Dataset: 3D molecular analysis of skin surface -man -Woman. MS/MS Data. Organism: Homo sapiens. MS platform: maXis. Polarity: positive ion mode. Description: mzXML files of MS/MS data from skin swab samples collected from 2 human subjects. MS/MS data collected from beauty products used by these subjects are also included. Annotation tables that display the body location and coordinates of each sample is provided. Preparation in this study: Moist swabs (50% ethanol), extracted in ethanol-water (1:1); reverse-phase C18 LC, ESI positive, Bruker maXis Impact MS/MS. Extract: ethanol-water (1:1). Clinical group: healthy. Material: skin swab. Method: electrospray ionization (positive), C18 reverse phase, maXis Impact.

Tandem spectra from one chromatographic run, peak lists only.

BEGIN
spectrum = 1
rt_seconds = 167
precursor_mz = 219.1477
mz,relative abundance
217.1393,0.72
217.1096,1.00
191.1044,0.59
189.0961,0.69
186.0627,0.69
185.2059,0.59
183.0565,0.82
170.0705,0.53
168.9254,0.76
162.0271,0.72
160.0398,0.76
158.0747,0.60
155.0892,0.65
147.9664,0.65
145.0639,0.65
131.0810,0.69
131.0537,0.60
130.0737,0.54
END

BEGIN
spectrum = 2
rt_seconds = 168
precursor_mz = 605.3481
mz,relative abundance
603.2367,0.96
603.1927,0.60
554.9106,0.91
538.8052,0.59
508.1488,0.83
478.1075,0.74
477.0072,0.60
475.1841,0.87
468.1349,0.68
429.1678,0.98
361.1256,0.89
326.9607,0.91
307.1418,0.68
281.1020,0.66
244.0335,0.62
187.0493,0.72
182.0510,1.00
122.0405,0.74
END

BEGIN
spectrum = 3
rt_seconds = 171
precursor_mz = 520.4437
mz,relative abundance
503.3119,1.00
498.5016,0.28
415.2557,0.31
340.1567,0.23
325.1463,0.34
293.0609,0.26
279.0141,0.32
269.0399,0.25
265.0013,0.28
220.0964,0.34
219.0988,0.26
214.0539,0.23
201.0853,0.30
197.0787,0.31
181.0456,0.28
177.1160,0.34
133.0913,0.37
130.0397,0.30
END

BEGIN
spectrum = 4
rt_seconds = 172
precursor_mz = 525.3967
mz,relative abundance
513.2214,0.81
478.9563,0.84
463.2950,1.00
460.0370,0.89
448.9813,0.81
445.1566,0.86
373.0897,0.73
357.1696,0.77
313.0851,0.66
307.1593,0.66
302.8603,0.70
220.1169,0.66
185.0766,0.91
173.0758,0.70
154.0649,0.67
137.0574,0.78
109.0387,0.97
98.0456,0.66
END

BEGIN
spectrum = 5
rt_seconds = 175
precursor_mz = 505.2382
mz,relative abundance
449.1160,0.54
446.9636,0.56
428.0922,0.57
361.9654,0.62
350.1527,0.51
343.9987,0.53
343.0950,0.67
323.2290,0.51
311.1092,0.51
291.0608,0.54
283.1607,0.51
261.1247,0.56
218.8049,0.53
213.1858,1.00
175.0710,0.75
166.8985,0.56
123.0383,0.48
106.0628,0.53
END

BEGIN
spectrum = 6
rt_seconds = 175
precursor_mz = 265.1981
mz,relative abundance
263.1964,0.47
249.1102,1.00
247.1241,0.51
231.1034,0.50
228.1603,0.43
221.0862,0.47
219.0169,0.46
200.0932,0.53
199.1062,0.41
191.0630,0.60
177.0116,0.50
173.0809,0.47
144.0613,0.51
133.0705,0.59
130.9260,0.67
130.0804,0.48
119.9370,0.47
110.8518,0.43
END

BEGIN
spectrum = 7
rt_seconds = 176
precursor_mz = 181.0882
mz,relative abundance
181.0906,0.83
154.0549,0.80
153.0562,0.65
150.0650,0.96
142.0241,0.74
141.9617,0.81
139.8554,0.85
123.0187,1.00
110.0445,0.65
108.0180,0.50
97.9647,0.67
END

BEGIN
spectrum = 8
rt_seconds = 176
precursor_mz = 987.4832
mz,relative abundance
984.0040,0.15
818.6431,0.16
741.2133,0.14
705.7659,0.14
687.1232,0.14
653.6203,0.15
569.1762,0.14
547.1467,0.14
511.2123,0.16
509.0729,0.14
507.1339,0.15
506.1388,0.40
505.1316,1.00
502.1418,0.15
502.0527,0.18
488.8005,0.16
355.0364,0.14
162.0244,0.17
END

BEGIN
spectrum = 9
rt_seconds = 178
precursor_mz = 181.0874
mz,relative abundance
179.0641,0.40
153.0548,0.40
141.9572,1.00
141.8961,0.32
138.0329,0.45
133.0728,0.50
123.0052,0.40
122.8662,0.29
108.0228,0.25
95.0152,0.28
END

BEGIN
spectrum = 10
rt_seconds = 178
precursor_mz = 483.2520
mz,relative abundance
325.0887,0.25
313.0884,0.24
300.1649,0.27
285.1062,0.24
284.0823,0.22
283.0703,0.29
279.1135,0.27
267.1140,0.21
259.0483,0.23
215.1351,0.27
181.0510,1.00
169.0469,0.26
159.0719,0.29
137.0574,0.26
123.0118,0.23
113.8553,0.24
112.0998,0.26
96.9276,0.24
END

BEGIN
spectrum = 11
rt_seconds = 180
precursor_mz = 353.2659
mz,relative abundance
351.2222,0.60
351.1775,0.50
317.1649,0.80
310.0886,0.57
305.1570,1.00
296.2817,0.53
293.0468,0.69
289.0747,0.76
264.9750,0.79
256.9037,0.67
243.1079,0.51
243.0489,0.54
236.2013,0.47
194.9749,0.49
168.9848,0.64
131.0012,0.83
122.0514,0.50
77.9132,0.77
END

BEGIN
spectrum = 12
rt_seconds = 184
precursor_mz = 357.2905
mz,relative abundance
349.6798,0.43
349.1776,1.00
341.1735,0.50
319.9351,0.54
291.1829,0.50
287.1223,0.38
283.0200,0.40
265.0980,0.42
250.9296,0.43
216.1252,0.66
213.0881,0.44
211.0335,0.39
193.0817,0.39
189.0520,0.44
163.0798,0.44
137.0620,0.47
108.8495,0.42
102.0942,0.49
END

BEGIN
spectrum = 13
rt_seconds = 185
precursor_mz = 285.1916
mz,relative abundance
283.1487,0.97
255.0538,0.60
251.0620,0.53
248.1351,0.63
238.1473,0.81
179.1840,0.90
173.1542,0.89
172.9579,0.84
167.0347,0.77
159.1145,0.63
158.9890,0.39
157.0629,0.90
153.0660,0.82
105.0182,1.00
END

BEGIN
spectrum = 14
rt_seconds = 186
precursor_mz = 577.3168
mz,relative abundance
575.1639,0.73
556.5895,1.00
498.1542,0.87
486.1423,0.75
463.0376,0.64
399.1316,0.87
397.0987,0.73
387.0041,0.70
325.1996,0.75
321.1857,0.70
319.0779,0.79
318.1650,0.64
260.0517,0.82
174.0614,0.75
138.0585,0.66
130.9829,0.93
129.0791,0.73
123.0471,0.98
END

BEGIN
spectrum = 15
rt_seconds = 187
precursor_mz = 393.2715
mz,relative abundance
391.2241,0.58
379.1059,0.91
351.0172,0.45
347.9184,0.41
345.9465,0.42
333.1425,0.50
329.1663,0.69
300.0201,1.00
295.0567,0.47
290.0771,0.80
289.3218,0.91
261.0958,0.50
209.0609,0.66
180.0504,0.61
154.9406,0.61
149.0247,0.62
141.0535,0.58
112.9949,0.70
END

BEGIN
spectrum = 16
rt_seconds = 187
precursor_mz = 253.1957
mz,relative abundance
251.2671,0.29
251.1284,0.68
251.0918,0.72
239.1834,0.71
227.8058,0.22
219.2055,0.51
218.0227,0.40
214.0828,0.60
212.0292,0.69
207.0431,0.65
193.8983,0.66
151.0784,1.00
113.9657,0.69
END

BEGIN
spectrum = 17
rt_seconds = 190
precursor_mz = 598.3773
mz,relative abundance
564.8407,0.35
519.6824,0.33
401.1552,0.83
383.1406,0.52
330.1093,0.34
315.0817,0.49
267.1010,0.34
266.1030,0.58
265.1035,1.00
247.1066,0.34
236.8594,0.35
235.0965,0.62
217.0792,0.34
205.0830,0.39
173.0574,0.34
168.0729,0.32
157.0555,0.33
124.0557,0.37
END

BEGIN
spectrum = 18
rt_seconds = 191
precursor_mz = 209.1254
mz,relative abundance
195.8815,0.96
195.1247,0.59
191.0724,0.91
185.8994,1.00
178.0614,0.77
177.0511,0.94
167.9746,0.59
166.0767,0.68
164.0569,0.96
156.0991,0.87
153.0265,0.83
149.1010,0.62
147.0452,0.83
138.9577,0.77
135.0772,0.57
134.9939,0.74
133.1024,0.55
121.0640,0.45
END

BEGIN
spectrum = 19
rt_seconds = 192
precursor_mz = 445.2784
mz,relative abundance
443.2952,0.51
443.1235,1.00
438.0924,0.53
423.7136,0.44
400.1693,0.49
383.1727,0.45
373.0811,0.65
354.6722,0.53
340.1299,0.56
331.0856,0.45
280.0945,0.45
279.8981,0.60
274.1550,0.53
221.0000,0.67
207.0599,0.63
173.0806,0.91
171.0264,0.43
160.9848,0.52
END

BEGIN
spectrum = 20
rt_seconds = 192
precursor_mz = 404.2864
mz,relative abundance
402.1187,0.93
394.2125,1.00
388.1710,0.36
386.1310,0.38
345.1653,0.59
312.0886,0.34
289.1013,0.46
267.0842,0.35
263.1475,0.46
247.0763,0.41
241.0701,0.33
231.1332,0.39
230.1088,0.44
227.0563,0.45
221.1331,0.45
213.0413,0.38
204.0699,0.43
161.0555,0.49
END

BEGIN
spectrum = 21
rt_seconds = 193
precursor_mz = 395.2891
mz,relative abundance
393.2224,0.91
393.1029,0.58
392.6927,0.75
379.2755,0.57
367.0861,0.87
358.2789,0.60
354.1176,0.70
353.9454,1.00
259.0862,0.66
230.1147,0.69
229.0414,0.70
222.8646,0.69
202.0706,0.54
170.9743,0.63
162.0722,0.69
155.8728,0.66
119.0818,0.60
98.9914,0.61
END

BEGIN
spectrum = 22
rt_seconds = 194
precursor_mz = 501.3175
mz,relative abundance
499.1634,1.00
479.4294,0.64
417.1318,0.48
389.1278,0.41
358.0979,0.51
342.1548,0.43
341.1506,0.42
338.1909,0.50
331.1794,0.41
318.0755,0.41
254.0784,0.41
243.1203,0.41
231.0513,0.42
203.0674,0.42
189.0516,0.46
184.0993,0.49
177.1064,0.41
133.0908,0.44
END

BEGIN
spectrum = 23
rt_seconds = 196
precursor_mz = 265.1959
mz,relative abundance
263.1211,0.86
244.7262,0.42
225.0740,0.54
224.8800,0.57
219.0986,0.39
209.1160,1.00
205.0897,0.47
202.9454,0.57
198.1519,0.39
192.0152,0.47
191.1394,0.54
179.0635,0.40
174.9730,0.44
173.0542,0.39
163.0412,0.46
132.9690,0.52
129.0651,0.46
105.9416,0.48
END

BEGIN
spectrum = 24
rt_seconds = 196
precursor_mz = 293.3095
mz,relative abundance
291.2431,0.42
291.1567,0.44
289.1989,0.37
274.0621,0.61
273.2217,0.65
262.0514,0.45
261.0562,0.47
257.1931,0.40
253.1466,0.32
230.9816,0.31
229.9877,0.43
229.0772,0.39
201.0110,0.47
160.1330,1.00
154.9349,0.36
142.1232,0.47
140.1068,0.37
114.0886,0.45
END

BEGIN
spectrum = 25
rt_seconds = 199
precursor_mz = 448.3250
mz,relative abundance
446.7258,0.62
445.7548,1.00
445.2004,0.63
442.1447,0.58
437.7413,0.67
437.2335,0.87
432.1304,0.95
418.1354,0.73
409.2634,0.77
393.2281,0.58
359.1154,0.88
356.0028,0.78
305.1798,0.85
239.2161,0.70
223.0244,0.72
193.1333,0.78
141.1071,0.77
127.1460,0.58
END

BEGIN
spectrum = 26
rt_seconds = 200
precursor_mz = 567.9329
mz,relative abundance
564.8378,0.73
557.3149,0.95
539.1348,0.72
524.1680,1.00
521.0654,0.83
475.0031,0.80
448.2581,1.00
437.1045,0.90
434.1058,0.72
390.0029,0.77
335.0686,0.72
327.0128,0.73
321.0772,0.77
319.1582,0.90
318.0642,0.93
196.9462,0.70
175.0544,0.77
125.0945,0.78
END

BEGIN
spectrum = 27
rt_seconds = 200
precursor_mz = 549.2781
mz,relative abundance
547.1927,1.00
547.1654,0.80
546.1656,0.63
526.9927,0.63
510.0045,0.50
460.9821,0.50
458.0303,0.50
455.9756,0.55
439.1035,0.57
417.4884,0.55
408.7601,0.51
361.1613,0.62
359.1748,0.55
348.7075,0.54
341.6645,0.60
279.0222,0.65
203.0697,0.60
111.1216,0.57
END

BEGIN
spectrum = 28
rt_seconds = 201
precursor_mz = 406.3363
mz,relative abundance
404.7067,0.86
398.2077,0.96
373.1835,0.70
365.2191,0.91
365.1924,0.66
330.0858,0.95
322.2013,0.71
261.1072,0.70
257.1320,0.91
234.0702,0.89
233.9728,0.73
233.0818,0.93
221.1383,0.79
210.0853,0.95
204.0009,0.77
177.0610,0.96
167.0751,0.66
165.1234,1.00
END

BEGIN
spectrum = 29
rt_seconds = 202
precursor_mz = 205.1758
mz,relative abundance
180.7956,0.49
179.1112,0.66
179.0765,0.84
178.1155,1.00
175.0491,0.84
169.8698,0.62
153.0481,0.87
149.0544,0.62
125.9864,0.72
119.9146,0.57
116.9672,0.62
114.9743,0.84
END

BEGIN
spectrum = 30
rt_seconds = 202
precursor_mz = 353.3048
mz,relative abundance
351.2142,1.00
351.1724,1.00
319.1049,0.33
289.1816,0.40
267.1192,0.31
238.9792,0.35
225.9852,0.28
217.0853,0.36
209.0426,0.30
192.9868,0.32
192.0177,0.29
173.0749,0.36
171.0649,0.35
160.0515,0.34
150.8674,0.30
144.1395,0.32
135.0837,0.43
122.0970,0.37
END

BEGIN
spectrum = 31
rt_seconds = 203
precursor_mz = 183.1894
mz,relative abundance
181.1703,0.10
177.8616,0.08
167.1497,0.08
167.1060,0.06
165.0928,0.06
157.8162,0.07
157.1389,0.13
156.1384,1.00
144.0988,0.10
143.9938,0.07
141.9623,0.21
139.9654,0.07
139.9442,0.08
138.0883,0.09
125.0612,0.07
108.0243,0.08
88.0015,0.09
80.8791,0.09
END

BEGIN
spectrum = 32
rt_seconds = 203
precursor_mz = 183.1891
mz,relative abundance
181.0500,0.08
178.0635,0.06
176.0617,0.14
157.1418,0.11
156.1382,1.00
155.9594,0.06
155.8203,0.02
114.9808,0.16
114.9616,0.06
97.9702,0.12
END

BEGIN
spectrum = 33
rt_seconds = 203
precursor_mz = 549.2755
mz,relative abundance
529.3704,1.00
477.1527,0.74
459.1644,0.71
457.1455,0.78
456.1844,0.71
452.9854,0.90
417.1393,0.76
391.1791,0.72
365.1270,1.00
344.0600,0.71
326.0745,0.78
314.1514,0.97
270.0545,0.86
268.0536,0.69
259.9287,0.83
230.0056,0.76
175.9984,0.79
115.9592,0.71
END

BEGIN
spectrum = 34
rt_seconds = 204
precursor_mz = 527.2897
mz,relative abundance
523.2302,0.36
509.4705,0.30
439.1166,0.29
397.3668,0.30
397.2106,0.32
343.1061,0.29
325.0866,0.42
264.1712,0.27
236.0658,0.27
226.0930,0.33
185.0772,0.83
182.0528,0.38
181.0483,1.00
155.0933,0.31
153.0506,0.27
125.0584,0.52
110.0378,0.28
101.0609,0.26
END

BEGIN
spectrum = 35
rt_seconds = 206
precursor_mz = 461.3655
mz,relative abundance
458.7826,0.81
457.1925,0.87
450.2608,0.76
447.4122,0.79
439.2447,0.84
419.2312,0.81
411.1541,0.78
388.9705,0.71
352.9535,0.84
293.0798,0.67
289.1117,0.82
273.0518,1.00
261.1076,0.87
254.1377,0.65
210.0915,0.63
188.0923,0.70
133.0815,0.76
131.0508,0.70
END

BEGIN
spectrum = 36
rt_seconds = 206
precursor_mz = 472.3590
mz,relative abundance
470.3060,0.70
470.2633,1.00
469.7919,0.97
469.3794,0.55
469.2400,0.74
461.2479,0.64
418.1603,0.78
413.1564,0.58
382.9812,0.59
364.1860,0.73
352.8264,0.54
340.8857,0.50
240.1128,0.51
222.1548,0.85
210.1232,0.53
207.9912,0.70
191.1338,0.59
167.0933,0.73
END

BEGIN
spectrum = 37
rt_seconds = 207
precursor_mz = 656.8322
mz,relative abundance
653.3687,0.80
647.7803,0.70
614.3303,0.72
614.2120,0.75
612.1768,0.72
574.1700,0.75
545.3726,0.67
451.0648,0.63
440.2226,1.00
385.2002,0.95
382.9928,0.67
379.2130,0.63
357.1756,0.68
343.1123,0.70
311.1361,0.62
289.1515,0.72
267.1520,0.92
178.0530,0.65
END

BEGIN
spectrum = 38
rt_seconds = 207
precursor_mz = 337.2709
mz,relative abundance
335.2183,0.27
335.1819,1.00
335.0945,0.23
280.0574,0.19
279.0892,0.39
242.9767,0.32
237.0790,0.27
215.0585,0.06
205.0172,0.38
159.7975,0.42
151.0778,0.42
142.0164,0.38
123.0489,0.27
111.0840,0.41
END

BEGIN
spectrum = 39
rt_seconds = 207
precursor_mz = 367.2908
mz,relative abundance
365.1970,0.51
349.1968,0.56
347.1420,0.48
340.6766,0.58
330.0902,0.67
327.1358,0.64
291.1516,0.50
278.9963,0.47
277.1347,0.62
251.1253,1.00
209.1322,0.47
209.0833,0.48
199.8898,0.53
161.0629,0.49
123.0578,0.53
121.0681,0.56
121.0266,0.49
117.0945,0.49
END

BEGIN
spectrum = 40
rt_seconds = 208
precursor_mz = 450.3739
mz,relative abundance
434.1606,0.74
429.3806,0.71
411.1505,0.63
408.8859,0.76
395.1886,0.63
389.2495,0.74
344.2339,0.65
323.2209,0.76
321.1242,0.63
316.2043,0.69
276.9790,0.63
252.0240,0.79
234.7807,1.00
215.9467,0.76
192.9347,0.89
151.0388,0.77
148.0506,0.90
139.8880,0.73
END

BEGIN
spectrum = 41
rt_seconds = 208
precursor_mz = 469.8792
mz,relative abundance
468.1676,0.76
467.2656,0.83
459.2972,0.79
447.2568,0.69
433.2944,0.81
431.2506,0.74
428.0497,0.69
356.2175,0.67
351.0906,0.64
299.0927,0.90
298.1608,0.79
281.0809,0.74
269.0942,0.91
253.0676,0.76
225.1100,0.69
177.1111,1.00
162.0670,0.74
151.0706,0.66
END

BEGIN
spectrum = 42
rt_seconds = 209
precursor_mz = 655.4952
mz,relative abundance
653.3299,0.63
653.2108,0.70
653.0022,0.54
652.8533,0.77
652.3521,0.99
647.7092,0.58
644.8408,0.59
644.3481,1.00
553.1796,0.59
511.3543,0.72
473.2183,0.54
419.2270,0.58
360.7005,0.59
335.1927,0.63
296.1435,0.53
243.1193,0.60
213.1367,0.53
167.0727,0.56
END

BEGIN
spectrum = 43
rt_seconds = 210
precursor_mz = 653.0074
mz,relative abundance
650.9052,0.73
650.3961,0.95
641.8629,0.84
599.1694,0.98
581.1718,0.85
567.3287,0.75
508.1329,0.87
500.3577,0.98
481.2431,0.75
411.2307,0.85
399.1181,0.80
376.2001,0.78
335.1745,0.75
325.2629,1.00
291.1750,0.89
274.1906,0.76
136.0755,0.71
129.1035,0.82
END

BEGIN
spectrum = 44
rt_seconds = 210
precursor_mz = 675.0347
mz,relative abundance
673.4033,0.46
673.3311,0.49
672.3812,0.43
666.8713,1.00
663.8788,0.47
641.8732,0.54
633.1408,0.52
611.0548,0.47
585.0692,0.45
555.1332,0.46
409.2398,0.46
378.1249,0.47
373.1304,0.44
365.1893,0.51
313.0978,0.46
309.1561,0.45
298.2397,0.39
225.0830,0.39
END

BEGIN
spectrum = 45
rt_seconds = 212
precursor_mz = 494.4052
mz,relative abundance
436.0662,0.82
433.2232,0.74
417.0508,0.84
411.1024,0.93
395.2087,0.72
375.0439,0.81
361.1549,0.81
351.1357,0.93
340.9267,0.88
337.1125,0.72
301.0717,0.77
265.1559,0.72
247.0231,0.74
231.1059,0.70
221.1360,1.00
199.1198,0.81
155.0887,0.79
124.0754,0.98
END

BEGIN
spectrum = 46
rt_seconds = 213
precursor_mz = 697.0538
mz,relative abundance
695.2825,0.91
694.8785,0.97
575.6876,0.75
545.1405,0.73
466.1373,0.81
421.1077,0.77
415.1425,0.80
406.7438,1.00
390.1254,0.70
363.1729,0.78
337.0901,0.86
318.0789,0.78
308.9218,0.77
283.1497,0.77
261.1174,0.88
184.0695,0.95
113.0622,0.69
107.0505,0.88
END

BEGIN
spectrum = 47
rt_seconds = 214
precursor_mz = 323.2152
mz,relative abundance
323.2173,0.59
321.2422,0.61
306.1684,0.58
290.1372,0.65
287.1249,0.74
285.2787,0.70
278.0796,0.87
266.1026,0.67
265.1524,0.52
229.1518,0.71
207.1055,0.59
199.1449,1.00
155.1084,0.64
153.0927,0.85
149.0911,0.49
145.0634,0.57
134.1004,0.51
114.0971,0.64
END

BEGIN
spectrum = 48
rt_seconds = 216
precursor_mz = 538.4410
mz,relative abundance
510.0105,0.26
493.1734,0.35
492.4401,0.26
487.1377,0.25
435.1025,0.24
423.0459,0.26
398.2446,0.30
387.0190,0.29
351.0088,0.31
341.2242,0.29
324.0981,0.26
298.0768,0.26
265.1720,0.26
260.0800,0.30
221.1389,1.00
183.1044,0.29
133.0816,0.24
123.0821,0.22
END

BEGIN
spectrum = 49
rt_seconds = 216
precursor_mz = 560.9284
mz,relative abundance
558.3318,0.75
529.2019,0.78
521.2665,0.77
514.9614,0.72
510.7298,0.78
507.3535,0.73
503.2694,0.63
501.1200,0.67
493.3679,0.60
489.2570,1.00
469.1026,0.60
397.0959,0.62
385.2358,0.77
309.1110,0.80
251.1126,0.70
211.1342,0.67
209.1496,0.68
163.0718,0.67
END

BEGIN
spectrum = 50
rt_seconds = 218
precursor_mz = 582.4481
mz,relative abundance
580.3606,0.54
579.8378,1.00
578.9826,0.49
571.3213,0.43
563.9931,0.37
559.9268,0.36
517.1857,0.41
455.1361,0.40
435.1110,0.38
384.1899,0.37
358.0115,0.36
352.1059,0.37
345.1319,0.40
298.9656,0.46
265.0781,0.40
196.0848,0.38
163.0744,0.37
123.0490,0.44
END

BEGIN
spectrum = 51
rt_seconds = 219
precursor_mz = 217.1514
mz,relative abundance
215.0793,0.53
215.0471,0.87
201.1298,0.91
187.0624,1.00
165.0805,0.58
155.0639,0.91
121.9720,0.93
END

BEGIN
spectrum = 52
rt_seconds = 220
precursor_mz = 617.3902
mz,relative abundance
614.7505,0.64
602.4531,0.68
590.8699,0.77
587.7155,0.84
581.5999,0.66
487.1686,0.86
485.6983,0.70
421.2021,0.79
340.1224,0.71
338.1472,0.61
307.1758,0.68
295.1894,0.66
263.0699,0.84
233.0825,0.64
223.8490,0.75
207.0255,0.66
153.0608,1.00
143.0144,0.68
END

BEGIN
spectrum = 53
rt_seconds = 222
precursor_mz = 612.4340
mz,relative abundance
610.2398,0.49
609.2215,0.77
576.1561,0.49
526.0754,0.50
415.2199,0.49
381.1302,0.51
308.1706,0.71
307.1653,0.60
301.1786,0.77
295.0955,0.63
283.1659,1.00
265.1623,0.54
204.0840,0.54
181.0476,0.58
155.1011,0.47
150.0671,0.49
115.0450,0.50
107.0486,0.68
END

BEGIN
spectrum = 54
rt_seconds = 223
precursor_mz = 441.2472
mz,relative abundance
439.2547,0.63
439.1299,0.78
425.1564,0.70
419.2072,0.63
398.6538,0.85
371.1615,0.65
369.0598,0.97
365.2011,0.63
350.0587,1.00
336.0755,0.97
335.1677,0.68
323.2397,1.00
305.1041,0.68
243.0390,0.62
233.1523,0.72
227.1689,0.67
173.0805,0.75
123.0424,0.70
END

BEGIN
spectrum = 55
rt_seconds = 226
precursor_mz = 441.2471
mz,relative abundance
441.2427,1.00
439.2083,0.95
404.2684,0.60
403.1129,0.62
365.1894,0.53
323.2359,0.94
319.0778,0.59
293.1011,0.57
292.1344,0.61
223.0908,0.51
221.1452,0.62
210.1123,0.61
177.1121,0.95
143.9872,0.56
143.0670,0.54
140.0695,0.54
135.0472,0.52
133.0875,0.66
END

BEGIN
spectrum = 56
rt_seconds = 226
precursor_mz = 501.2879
mz,relative abundance
490.2752,0.12
480.0973,0.13
446.3198,0.13
442.1491,0.20
441.2223,0.12
441.1520,1.00
425.1449,0.18
414.9368,0.12
347.1353,0.12
319.2307,0.12
310.1234,0.14
306.9427,0.12
306.1622,0.12
265.1012,0.16
229.1110,0.17
207.9975,0.13
178.0084,0.19
137.0643,0.13
END

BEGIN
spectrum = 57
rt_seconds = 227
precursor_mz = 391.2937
mz,relative abundance
389.2032,0.60
389.1404,0.86
375.3836,1.00
373.1776,0.66
353.1415,0.72
348.2077,0.62
335.1902,0.78
313.3101,0.79
311.1827,0.66
302.9187,0.55
294.0899,0.76
292.0765,0.71
244.1234,0.62
222.1051,0.83
217.9902,0.78
213.1170,0.64
163.0670,0.57
157.0778,0.78
END

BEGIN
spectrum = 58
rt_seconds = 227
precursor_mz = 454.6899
mz,relative abundance
452.9090,0.67
447.2366,0.76
439.9190,1.00
435.2775,0.78
429.1382,0.86
413.1706,0.78
275.1248,0.68
265.1659,0.68
257.1905,0.67
254.1441,0.81
244.0860,0.73
242.0043,0.63
235.7915,0.89
210.1209,0.76
187.8882,0.83
183.0993,0.73
168.1088,0.83
112.8975,0.78
END

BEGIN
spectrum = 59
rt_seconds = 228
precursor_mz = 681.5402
mz,relative abundance
679.3827,0.25
679.2335,1.00
678.7397,0.24
646.1877,0.24
637.1295,0.28
584.0699,0.27
575.2162,0.28
566.6292,0.26
537.1334,0.24
457.1597,0.24
373.8467,0.24
357.0450,0.26
331.1136,0.23
253.0617,0.23
194.0949,0.23
167.0706,0.24
166.0844,0.28
111.0717,0.35
END

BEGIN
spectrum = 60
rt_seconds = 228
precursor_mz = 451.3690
mz,relative abundance
449.2463,1.00
449.2069,0.63
433.2456,0.40
433.1006,0.43
431.2803,0.43
417.1285,0.43
391.2118,0.41
309.1534,0.48
265.1691,0.47
265.0039,0.48
243.0394,0.42
234.0591,0.60
221.1363,0.50
209.0895,0.40
177.1147,0.37
166.0910,0.57
133.0864,0.40
123.0426,0.50
END

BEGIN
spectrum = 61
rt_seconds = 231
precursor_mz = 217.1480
mz,relative abundance
215.1436,0.67
215.0882,0.69
214.9393,0.64
157.0478,0.47
155.0963,1.00
144.0564,0.73
140.9517,0.84
135.0009,0.62
133.9279,0.76
END

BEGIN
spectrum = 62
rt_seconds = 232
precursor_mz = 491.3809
mz,relative abundance
473.2459,0.77
439.2641,0.59
437.2312,0.52
417.7995,0.65
409.1202,0.54
399.2945,0.55
358.0836,0.53
318.0904,0.60
222.8590,0.51
221.1311,0.61
209.1183,0.55
199.1117,0.51
196.1241,0.53
188.0983,0.61
180.9542,0.72
177.1170,1.00
133.0842,0.81
115.0730,0.54
END

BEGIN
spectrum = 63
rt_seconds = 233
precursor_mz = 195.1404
mz,relative abundance
193.0816,0.56
184.9349,0.71
182.0614,1.00
177.0909,0.48
177.0538,0.52
174.9919,0.54
169.0493,0.48
162.0572,0.97
152.9256,0.67
151.0000,0.78
137.0666,0.22
133.1048,0.71
133.0818,0.68
130.9760,0.63
125.9601,0.84
123.0823,0.62
122.0161,0.59
113.9635,0.71
END

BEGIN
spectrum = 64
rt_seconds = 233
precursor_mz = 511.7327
mz,relative abundance
509.9746,0.78
506.2747,0.67
504.9636,0.65
475.2739,0.61
465.2281,0.76
460.1173,0.61
453.1520,0.65
361.1931,0.74
355.0136,0.71
322.0884,0.82
279.8384,0.79
276.1523,0.76
268.1066,0.90
254.1646,1.00
254.1392,1.00
225.1134,0.60
221.1333,0.75
188.1024,0.65
END

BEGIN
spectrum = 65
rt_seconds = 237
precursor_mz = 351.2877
mz,relative abundance
349.1884,1.00
335.2161,0.31
331.1805,0.27
313.1238,0.34
312.1210,0.33
304.0770,0.29
301.3695,0.31
299.1557,0.42
292.0463,0.28
288.0709,0.32
259.1733,0.27
250.9298,0.27
243.0118,0.27
218.1726,0.32
205.8081,0.36
195.7817,0.27
160.1757,0.28
139.0354,0.35
END

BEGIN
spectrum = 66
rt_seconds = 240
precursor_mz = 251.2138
mz,relative abundance
249.1516,1.00
244.9261,0.56
235.1686,0.61
230.0909,0.61
228.9152,0.59
225.0866,0.53
209.1586,0.49
209.1068,0.57
208.1008,0.73
207.1031,0.30
196.1129,0.27
181.9916,0.41
179.1785,0.53
158.1220,0.79
130.0394,0.41
115.9562,0.53
97.0274,0.57
93.0719,0.36
END

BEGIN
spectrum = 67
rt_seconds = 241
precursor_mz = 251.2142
mz,relative abundance
249.1409,1.00
235.1320,0.42
231.1063,0.52
227.9498,0.38
226.0400,0.41
193.0734,0.41
191.1372,0.41
176.1099,0.52
175.1026,0.49
156.9880,0.45
149.9918,0.35
145.0661,0.35
138.9555,0.45
137.9580,0.35
124.0025,0.45
121.8382,0.37
121.0882,0.43
75.0851,0.40
END

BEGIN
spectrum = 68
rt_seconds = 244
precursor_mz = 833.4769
mz,relative abundance
831.2869,1.00
689.1121,0.39
676.5646,0.57
576.2195,0.49
569.6464,0.61
520.7772,0.46
422.1183,0.40
419.1227,0.38
401.2575,0.45
396.1159,0.40
355.0664,0.41
340.9311,0.55
331.1369,0.41
225.0778,0.50
205.0438,0.55
191.0712,0.41
175.0394,0.38
167.0657,0.47
END

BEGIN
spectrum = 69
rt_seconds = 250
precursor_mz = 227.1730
mz,relative abundance
209.1503,0.25
208.1759,0.81
193.0239,1.00
191.1442,0.81
188.9402,0.41
187.9868,0.55
187.9513,0.45
186.9541,0.52
185.0002,0.70
183.9920,0.36
175.0238,0.30
156.0025,0.09
145.9257,0.28
135.1145,0.77
114.9601,0.55
END

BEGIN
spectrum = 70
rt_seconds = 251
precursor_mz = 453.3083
mz,relative abundance
453.3097,0.24
451.2648,1.00
451.2180,0.45
437.2361,0.34
399.2196,0.30
393.2173,0.32
370.2088,0.34
369.0725,0.31
336.1799,0.27
333.0774,0.27
307.1908,0.24
301.1348,0.30
265.1438,0.22
235.0958,0.39
225.1124,0.45
213.1174,0.23
205.0837,0.25
165.0503,0.27
END

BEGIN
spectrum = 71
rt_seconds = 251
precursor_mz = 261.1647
mz,relative abundance
259.1766,0.85
259.1295,1.00
259.1217,0.72
245.1539,0.59
242.9716,0.67
242.0822,0.66
239.0482,0.61
231.1459,0.61
198.9996,0.64
195.2392,0.61
184.1081,0.71
178.1388,0.82
149.1718,0.62
148.9653,0.79
148.0777,0.75
140.9992,0.82
133.8200,0.71
118.9953,0.93
END

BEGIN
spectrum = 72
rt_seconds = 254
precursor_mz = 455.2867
mz,relative abundance
453.2092,1.00
452.2294,0.30
441.1982,0.29
372.9056,0.33
342.0937,0.38
341.3579,0.28
322.9326,0.28
317.2186,0.29
267.1534,0.36
265.0823,0.30
264.1565,0.33
262.9095,0.28
251.1571,0.29
222.8060,0.30
195.0975,0.30
163.0750,0.30
151.0395,0.30
133.0845,0.35
END

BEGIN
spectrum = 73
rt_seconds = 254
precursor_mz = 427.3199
mz,relative abundance
425.2670,0.76
425.1581,0.69
374.1825,0.79
370.0558,0.58
346.2246,0.57
341.0455,0.70
339.1042,0.57
331.0976,0.49
287.9631,0.46
275.1387,0.98
245.1572,0.69
232.1304,1.00
228.1125,0.58
209.1073,0.82
201.0571,0.63
193.1235,0.70
171.9495,0.39
120.0919,0.58
END

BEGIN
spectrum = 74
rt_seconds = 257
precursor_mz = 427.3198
mz,relative abundance
427.3198,0.46
425.2497,1.00
419.2329,0.47
418.1620,0.53
409.2494,0.47
401.1101,0.60
368.2469,0.48
366.1268,0.47
337.3910,0.55
251.1221,0.49
245.1289,0.54
243.1607,0.47
221.1188,0.49
189.1671,0.59
166.0974,0.52
153.0858,0.54
135.8719,0.46
133.1004,0.62
END
